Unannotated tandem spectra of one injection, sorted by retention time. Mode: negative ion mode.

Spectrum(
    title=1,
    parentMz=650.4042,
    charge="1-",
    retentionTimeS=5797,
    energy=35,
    mass=[215.1642, 255.2861, 394.0327, 434.4789, 452.3502, 587.8625, 603.9112, 606.3588, 631.2817, 631.9929],
    rel_int=[86, 100, 7, 6, 34, 5, 19, 25, 7, 21]
)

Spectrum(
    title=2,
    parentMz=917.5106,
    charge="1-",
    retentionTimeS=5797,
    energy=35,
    mass=[431.2872, 507.5702, 601.3284, 651.8394, 762.0329, 797.5430, 811.6205, 835.6473, 871.5739, 885.7390],
    rel_int=[36, 34, 54, 39, 76, 64, 64, 50, 36, 100]
)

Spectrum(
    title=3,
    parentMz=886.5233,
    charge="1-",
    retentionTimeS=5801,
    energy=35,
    mass=[393.4244, 758.5644, 780.7602, 801.5352, 802.3825, 819.9304, 831.5030, 832.5269, 854.5393, 869.1910],
    rel_int=[23, 34, 37, 21, 100, 22, 29, 26, 36, 23]
)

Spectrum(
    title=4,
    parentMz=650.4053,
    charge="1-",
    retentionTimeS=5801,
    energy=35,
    mass=[215.2172, 255.2998, 394.3849, 412.4540, 452.3259, 588.3839, 591.4673, 605.9968, 606.6994, 631.6954],
    rel_int=[83, 100, 11, 8, 38, 5, 8, 16, 6, 11]
)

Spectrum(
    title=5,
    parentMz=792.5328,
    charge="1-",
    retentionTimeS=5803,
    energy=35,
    mass=[742.4794],
    rel_int=[100]
)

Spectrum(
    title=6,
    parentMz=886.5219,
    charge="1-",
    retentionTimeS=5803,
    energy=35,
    mass=[366.8592, 439.4720, 557.1950, 656.9876, 690.6243, 742.2780, 781.9097, 802.4312, 842.6223, 865.9018],
    rel_int=[15, 13, 15, 9, 16, 14, 13, 100, 16, 24]
)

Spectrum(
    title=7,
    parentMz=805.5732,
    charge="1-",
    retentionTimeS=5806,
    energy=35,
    mass=[743.5281, 744.6153, 745.5913, 759.2035],
    rel_int=[7, 35, 100, 4]
)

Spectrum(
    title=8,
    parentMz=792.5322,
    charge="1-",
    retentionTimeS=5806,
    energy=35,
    mass=[742.4126, 756.7730],
    rel_int=[100, 3]
)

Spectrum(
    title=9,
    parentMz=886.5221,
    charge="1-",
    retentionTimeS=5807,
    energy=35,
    mass=[485.8414, 607.4158, 740.3874, 742.6074, 794.3752, 802.2540, 826.2681, 828.2310, 842.1888, 867.2973],
    rel_int=[31, 33, 62, 47, 72, 100, 72, 90, 83, 45]
)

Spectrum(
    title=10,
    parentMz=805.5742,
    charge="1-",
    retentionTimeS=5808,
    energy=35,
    mass=[743.4234, 744.6131, 745.5087, 759.3906],
    rel_int=[8, 32, 100, 4]
)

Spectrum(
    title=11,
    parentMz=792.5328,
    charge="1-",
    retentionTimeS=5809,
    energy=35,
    mass=[742.3751, 743.0382, 773.8310],
    rel_int=[100, 4, 3]
)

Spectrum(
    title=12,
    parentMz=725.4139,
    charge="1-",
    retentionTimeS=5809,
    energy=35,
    mass=[279.1641, 293.1470, 401.2504, 641.2469, 678.6348, 679.2568, 706.7370],
    rel_int=[4, 4, 3, 4, 3, 100, 4]
)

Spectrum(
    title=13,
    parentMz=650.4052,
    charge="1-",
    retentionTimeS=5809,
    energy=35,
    mass=[215.1278, 255.2575, 394.3218, 412.1338, 434.4733, 452.3150, 604.0228, 604.7346, 606.4968, 631.5261],
    rel_int=[100, 89, 5, 6, 5, 42, 4, 4, 8, 10]
)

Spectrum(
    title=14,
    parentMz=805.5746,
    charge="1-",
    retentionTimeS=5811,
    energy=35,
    mass=[743.5009, 744.6328, 745.4669, 759.2426],
    rel_int=[9, 30, 100, 6]
)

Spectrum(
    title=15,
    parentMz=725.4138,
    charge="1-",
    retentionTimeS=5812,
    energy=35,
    mass=[277.3353, 401.1844, 419.2907, 471.2582, 513.4166, 638.5293, 679.2149, 681.6771, 704.9743, 707.3985],
    rel_int=[15, 4, 4, 4, 11, 3, 100, 4, 8, 7]
)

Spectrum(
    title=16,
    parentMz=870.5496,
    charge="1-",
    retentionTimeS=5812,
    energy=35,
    mass=[540.7051, 555.6736, 564.6401, 698.6265, 794.2858, 796.3399, 802.2444, 812.3428, 816.3694, 829.8217],
    rel_int=[48, 32, 32, 100, 75, 57, 96, 28, 32, 71]
)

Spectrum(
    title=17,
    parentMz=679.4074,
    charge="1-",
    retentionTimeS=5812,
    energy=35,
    mass=[211.0751, 253.1429, 277.2968, 278.3016, 401.2997, 402.2520, 419.2794, 513.1463, 661.7311, 662.6481],
    rel_int=[24, 11, 100, 66, 30, 15, 22, 15, 20, 13]
)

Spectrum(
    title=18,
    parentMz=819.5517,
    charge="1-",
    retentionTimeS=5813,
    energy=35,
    mass=[493.2913, 529.3958, 537.1676, 539.2855, 563.3431, 742.6720, 767.7496, 775.5064, 801.1544, 801.8629],
    rel_int=[16, 18, 12, 100, 35, 87, 16, 15, 31, 13]
)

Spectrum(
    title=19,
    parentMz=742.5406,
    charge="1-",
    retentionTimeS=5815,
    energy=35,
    mass=[255.2697, 279.2642, 280.3500, 412.3128, 480.3280, 507.4202],
    rel_int=[30, 100, 20, 5, 13, 34]
)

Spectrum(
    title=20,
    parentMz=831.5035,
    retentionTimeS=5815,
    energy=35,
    mass=[241.0780, 255.2936, 277.2614, 297.1155, 391.3533, 553.3223, 571.4017, 575.5969, 770.9703, 813.6616],
    rel_int=[18, 83, 26, 32, 74, 100, 19, 13, 12, 13]
)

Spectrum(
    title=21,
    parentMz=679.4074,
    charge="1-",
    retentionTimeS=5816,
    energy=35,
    mass=[252.9831, 277.2375, 278.2601, 401.2437, 402.1620, 420.2941, 513.0359, 513.8887, 661.5689, 662.5973],
    rel_int=[15, 100, 60, 30, 27, 17, 12, 22, 59, 26]
)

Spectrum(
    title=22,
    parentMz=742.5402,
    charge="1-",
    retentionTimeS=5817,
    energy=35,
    mass=[255.2845, 279.2073, 280.2473, 412.3890, 480.4213, 481.4354, 507.2355],
    rel_int=[32, 100, 21, 5, 13, 4, 35]
)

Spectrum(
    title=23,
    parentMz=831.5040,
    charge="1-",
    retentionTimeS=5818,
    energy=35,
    mass=[241.0624, 255.2690, 277.2972, 297.0714, 391.3432, 413.2296, 553.3934, 571.3875, 575.3718, 769.9511],
    rel_int=[26, 36, 26, 15, 47, 16, 100, 22, 30, 7]
)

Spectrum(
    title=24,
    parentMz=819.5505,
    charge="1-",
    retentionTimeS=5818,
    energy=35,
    mass=[537.2608, 538.6048, 539.3429, 540.3918, 563.2427, 671.2331, 727.4311, 742.3076, 757.7827, 801.6499],
    rel_int=[29, 21, 85, 19, 88, 33, 21, 100, 20, 36]
)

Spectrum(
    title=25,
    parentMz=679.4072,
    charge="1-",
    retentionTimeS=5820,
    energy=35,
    mass=[211.2200, 249.1862, 277.2390, 401.1594, 419.1183, 429.2491, 447.3040, 513.0778, 635.3127, 661.6919],
    rel_int=[8, 4, 100, 21, 12, 4, 4, 13, 11, 12]
)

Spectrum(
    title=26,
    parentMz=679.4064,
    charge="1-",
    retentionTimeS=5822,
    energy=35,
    mass=[211.2180, 277.2908, 401.3047, 419.1441, 429.3121, 447.2783, 513.0736, 635.2716, 660.6507, 661.5645],
    rel_int=[13, 100, 22, 18, 5, 8, 12, 7, 7, 8]
)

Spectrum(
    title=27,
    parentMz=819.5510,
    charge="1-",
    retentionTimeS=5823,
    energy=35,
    mass=[247.2340, 539.4125, 563.5330, 671.5662, 697.7380, 742.4375, 759.5938, 769.6236, 773.7726, 801.6700],
    rel_int=[8, 53, 38, 8, 7, 100, 9, 9, 9, 10]
)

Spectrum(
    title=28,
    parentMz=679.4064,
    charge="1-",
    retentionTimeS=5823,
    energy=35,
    mass=[211.2006, 277.1372, 278.2487, 401.3286, 401.9952, 419.2629, 513.0756, 618.9831, 636.1592, 661.6556],
    rel_int=[20, 100, 49, 17, 12, 19, 12, 14, 10, 19]
)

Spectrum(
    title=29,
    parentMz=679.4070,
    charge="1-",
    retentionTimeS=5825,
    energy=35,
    mass=[253.0858, 277.2548, 401.2695, 415.4205, 419.2987, 447.3170, 513.1081, 635.2446, 660.4677, 661.6390],
    rel_int=[9, 100, 20, 9, 13, 13, 10, 9, 7, 8]
)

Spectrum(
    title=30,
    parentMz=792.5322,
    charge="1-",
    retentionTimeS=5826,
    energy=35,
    mass=[537.4853, 743.4411, 775.5536],
    rel_int=[5, 100, 6]
)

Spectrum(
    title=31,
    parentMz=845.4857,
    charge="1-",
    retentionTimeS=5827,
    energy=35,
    mass=[553.3638, 681.5349, 698.9969, 699.6059, 780.9606],
    rel_int=[17, 5, 6, 100, 22]
)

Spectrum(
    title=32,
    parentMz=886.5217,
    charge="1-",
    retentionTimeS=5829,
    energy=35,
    mass=[604.2462, 692.8998, 712.3333, 722.3170, 799.0322, 802.3387, 840.2242, 842.1397, 868.4832, 871.2502],
    rel_int=[52, 44, 54, 87, 61, 92, 59, 100, 54, 41]
)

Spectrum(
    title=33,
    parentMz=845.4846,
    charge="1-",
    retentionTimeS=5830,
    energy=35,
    mass=[535.5712, 553.4716, 681.5784, 699.4706, 780.9884],
    rel_int=[5, 18, 7, 100, 21]
)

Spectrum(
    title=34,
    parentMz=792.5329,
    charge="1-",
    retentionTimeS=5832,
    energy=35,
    mass=[742.4424],
    rel_int=[100]
)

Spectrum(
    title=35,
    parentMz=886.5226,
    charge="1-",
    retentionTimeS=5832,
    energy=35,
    mass=[366.8536, 425.2431, 448.6826, 701.1910, 740.4517, 802.4921, 825.8776, 841.0233, 850.4433, 864.5081],
    rel_int=[29, 35, 28, 42, 100, 63, 94, 56, 44, 44]
)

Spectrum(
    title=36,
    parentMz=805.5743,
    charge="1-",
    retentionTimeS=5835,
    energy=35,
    mass=[743.7861, 744.6161, 745.6187, 759.4950, 787.6868],
    rel_int=[9, 34, 100, 4, 3]
)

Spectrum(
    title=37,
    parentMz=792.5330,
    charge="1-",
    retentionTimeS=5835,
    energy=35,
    mass=[742.4371],
    rel_int=[100]
)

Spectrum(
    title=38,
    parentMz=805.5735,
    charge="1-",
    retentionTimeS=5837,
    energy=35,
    mass=[743.3809, 744.6191, 745.4831, 759.4189],
    rel_int=[5, 29, 100, 6]
)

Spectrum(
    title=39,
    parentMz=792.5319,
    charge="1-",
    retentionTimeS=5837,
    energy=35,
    mass=[742.4118, 774.3055],
    rel_int=[100, 4]
)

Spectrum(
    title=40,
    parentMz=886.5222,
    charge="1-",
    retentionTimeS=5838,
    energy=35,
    mass=[640.1423, 647.5215, 653.8752, 668.4735, 741.0826, 802.1401, 802.7998, 820.8785, 827.2659, 867.9582],
    rel_int=[39, 27, 27, 51, 33, 100, 40, 31, 74, 52]
)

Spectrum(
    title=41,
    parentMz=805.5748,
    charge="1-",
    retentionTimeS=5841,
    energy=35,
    mass=[743.9144, 744.7137, 745.4980, 759.5574],
    rel_int=[12, 23, 100, 4]
)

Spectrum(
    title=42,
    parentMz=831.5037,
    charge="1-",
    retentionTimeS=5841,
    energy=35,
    mass=[241.1273, 255.3083, 277.3464, 296.9963, 391.3763, 551.4239, 553.3729, 571.3418, 575.1884, 771.5057],
    rel_int=[21, 39, 21, 23, 49, 7, 100, 31, 21, 12]
)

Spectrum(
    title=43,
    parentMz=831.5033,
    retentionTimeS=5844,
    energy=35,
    mass=[240.9780, 277.2671, 279.2828, 391.3212, 413.3057, 553.3184, 571.3627, 575.4460, 593.3943, 771.6451],
    rel_int=[15, 20, 8, 40, 15, 100, 25, 10, 7, 13]
)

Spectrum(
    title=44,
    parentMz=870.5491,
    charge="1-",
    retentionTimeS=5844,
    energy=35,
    mass=[458.0434, 632.2265, 733.6615, 764.6021, 805.3765, 806.8448, 824.5641, 826.3663, 840.8502, 852.3530],
    rel_int=[37, 43, 66, 46, 72, 36, 100, 55, 55, 81]
)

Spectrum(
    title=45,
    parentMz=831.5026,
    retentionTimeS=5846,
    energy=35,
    mass=[241.0288, 277.2344, 297.0529, 391.2887, 413.2155, 551.3344, 553.3452, 571.5201, 575.4457, 770.5732],
    rel_int=[13, 33, 32, 60, 24, 11, 100, 29, 34, 11]
)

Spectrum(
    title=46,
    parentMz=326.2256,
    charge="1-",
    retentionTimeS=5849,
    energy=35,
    mass=[134.9584, 174.0373, 175.1045, 182.9750, 183.9416, 185.0614, 189.2263, 242.1955, 257.2537, 281.3048],
    rel_int=[100, 27, 17, 76, 32, 12, 21, 32, 27, 10]
)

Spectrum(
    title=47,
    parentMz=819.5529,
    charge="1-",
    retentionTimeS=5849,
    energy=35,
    mass=[537.3632, 539.3941, 563.4228, 601.6826, 723.8654, 731.4822, 742.4778, 773.3380, 774.7775, 801.5685],
    rel_int=[19, 57, 75, 26, 21, 13, 100, 19, 30, 32]
)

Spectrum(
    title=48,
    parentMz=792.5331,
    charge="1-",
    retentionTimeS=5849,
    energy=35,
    mass=[709.4714, 733.4118, 742.3589, 743.5307, 748.8117, 773.5630, 775.3227, 776.3422],
    rel_int=[3, 4, 7, 100, 5, 3, 7, 3]
)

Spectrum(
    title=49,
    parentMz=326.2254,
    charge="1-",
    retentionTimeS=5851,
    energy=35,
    mass=[134.9837, 174.0145, 175.1874, 183.0248, 184.0797, 185.0536, 189.1841, 242.1119, 257.2700, 281.3087],
    rel_int=[100, 26, 12, 82, 38, 15, 17, 26, 27, 14]
)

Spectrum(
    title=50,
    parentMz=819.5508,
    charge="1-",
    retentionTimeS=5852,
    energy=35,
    mass=[537.4339, 539.4243, 563.3730, 671.3026, 742.4218, 769.4324, 773.6566, 775.7118, 783.7518, 801.6351],
    rel_int=[26, 100, 36, 11, 92, 15, 15, 13, 16, 35]
)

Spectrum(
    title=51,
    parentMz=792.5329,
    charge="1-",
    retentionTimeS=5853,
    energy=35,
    mass=[279.2479, 742.9724, 743.6068, 775.1802, 775.8619],
    rel_int=[3, 20, 100, 9, 3]
)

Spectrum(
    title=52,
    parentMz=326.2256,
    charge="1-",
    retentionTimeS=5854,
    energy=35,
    mass=[135.0658, 174.1207, 175.1372, 182.9544, 184.0620, 189.1909, 242.1339, 257.2209, 281.3300, 307.3834],
    rel_int=[100, 33, 15, 82, 37, 23, 35, 38, 13, 13]
)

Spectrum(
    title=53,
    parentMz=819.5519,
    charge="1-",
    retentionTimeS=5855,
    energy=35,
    mass=[539.3549, 540.2761, 563.5430, 704.1065, 742.4987, 759.8732, 774.6298, 775.7027, 800.3989, 801.5383],
    rel_int=[100, 12, 18, 11, 35, 11, 11, 15, 12, 18]
)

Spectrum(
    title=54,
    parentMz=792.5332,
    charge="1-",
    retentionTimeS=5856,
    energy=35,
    mass=[539.3428, 741.8904, 742.5369, 744.4981, 748.5411],
    rel_int=[4, 9, 100, 63, 30]
)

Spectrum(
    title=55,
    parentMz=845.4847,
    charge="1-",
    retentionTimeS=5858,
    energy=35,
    mass=[535.5409, 553.4714, 681.5309, 699.4474, 780.9999],
    rel_int=[3, 14, 7, 100, 12]
)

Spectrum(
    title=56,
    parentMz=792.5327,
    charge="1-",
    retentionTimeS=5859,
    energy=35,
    mass=[539.3212, 742.4431, 743.8724, 744.5586, 748.5281, 776.6487],
    rel_int=[4, 100, 13, 55, 34, 8]
)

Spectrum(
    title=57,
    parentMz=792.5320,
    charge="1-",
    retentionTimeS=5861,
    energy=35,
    mass=[742.5001, 773.9875, 774.8706],
    rel_int=[100, 4, 3]
)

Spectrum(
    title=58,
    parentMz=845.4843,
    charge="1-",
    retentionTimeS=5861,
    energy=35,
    mass=[535.4180, 553.5535, 681.4664, 699.4324, 781.0688],
    rel_int=[5, 17, 8, 100, 8]
)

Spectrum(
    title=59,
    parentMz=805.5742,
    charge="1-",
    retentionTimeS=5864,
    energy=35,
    mass=[743.4151, 744.6062, 745.5228, 759.4197],
    rel_int=[8, 32, 100, 5]
)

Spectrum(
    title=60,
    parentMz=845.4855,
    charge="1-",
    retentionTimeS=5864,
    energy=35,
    mass=[535.5584, 553.5466, 681.4338, 699.5564, 780.9352],
    rel_int=[4, 17, 5, 100, 5]
)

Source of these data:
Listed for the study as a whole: Petroselinum crispum, blank sample
MS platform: LTQ-FT (Thermo Fisher Scientific)
Sample: cultivar: Paramount; organism: Petroselinum crispum; tissue: shoot; treatment: greenhouse grown, 34S labeled
Data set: LC-MS analysis of parsley
Repository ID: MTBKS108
